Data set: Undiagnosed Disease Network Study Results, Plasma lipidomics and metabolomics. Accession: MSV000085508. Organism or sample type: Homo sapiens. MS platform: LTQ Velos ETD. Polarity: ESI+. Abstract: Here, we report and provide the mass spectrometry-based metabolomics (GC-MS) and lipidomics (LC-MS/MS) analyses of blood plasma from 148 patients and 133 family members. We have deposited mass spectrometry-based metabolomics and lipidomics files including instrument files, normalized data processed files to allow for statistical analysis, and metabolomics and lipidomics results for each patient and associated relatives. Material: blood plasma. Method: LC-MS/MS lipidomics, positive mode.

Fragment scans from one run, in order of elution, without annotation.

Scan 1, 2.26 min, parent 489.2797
strong (>30%): 471.394 472.314 480.952
medium (5-30%): 359.409 368.065 391.052 401.282 426.270 429.092 443.329 444.336 453.158 454.293 470.397

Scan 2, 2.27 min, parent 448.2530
strong (>30%): 430.333 431.261
medium (5-30%): 99.098 115.136 123.106 141.084 157.094 169.049 318.231 371.174 385.235 403.275 413.260 429.409

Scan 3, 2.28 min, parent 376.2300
strong (>30%): 157.087 341.237 359.231
medium (5-30%): 97.079 99.094 113.137 123.133 141.087 169.107 299.104 313.255 331.225 358.376 376.235

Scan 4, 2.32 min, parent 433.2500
strong (>30%): 415.277 416.241
medium (5-30%): 342.330 343.310 373.302 375.340 387.351 388.274 397.242 398.202 414.370
weak (<5%): 123.115 320.984 389.360

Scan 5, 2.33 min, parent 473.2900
strong (>30%): 455.325 456.299
medium (5-30%): 123.121 255.180 343.342 369.292 385.288 409.339 410.355 415.349 427.360 437.420 438.285 454.332

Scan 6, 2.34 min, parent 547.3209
strong (>30%): 529.355 530.286
medium (5-30%): 177.095 417.285 459.235 487.308 489.462 503.368 511.435 512.379 515.156 528.647 538.260 538.998

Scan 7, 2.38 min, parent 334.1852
strong (>30%): 316.248 317.177
medium (5-30%): 97.126 99.049 101.062 109.098 113.088 115.066 149.049 157.062 169.032 171.170 299.034 302.223

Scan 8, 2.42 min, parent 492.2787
strong (>30%): 474.435 475.336 492.285
medium (5-30%): 111.080 113.065 123.083 157.042 362.192 415.210 425.220 432.242 439.309 457.186 473.377

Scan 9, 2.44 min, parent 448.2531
strong (>30%): 169.105 318.216 413.263 430.467 431.273
medium (5-30%): 97.052 99.063 109.069 113.116 115.119 123.071 157.090 395.176 429.322

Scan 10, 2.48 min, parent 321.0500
strong (>30%): 195.050 303.220
medium (5-30%): 165.026 279.213 285.170
weak (<5%): 261.202 263.239 275.172 302.229

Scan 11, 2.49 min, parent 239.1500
strong (>30%): 133.068 177.096
medium (5-30%): 89.087 151.079 195.129 221.159
weak (<5%): 193.114

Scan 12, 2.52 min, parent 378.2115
strong (>30%): 97.044 99.100 111.060 115.137 123.123 157.041 360.374 361.286
medium (5-30%): 101.098 113.048 141.147 231.218 248.219 359.349
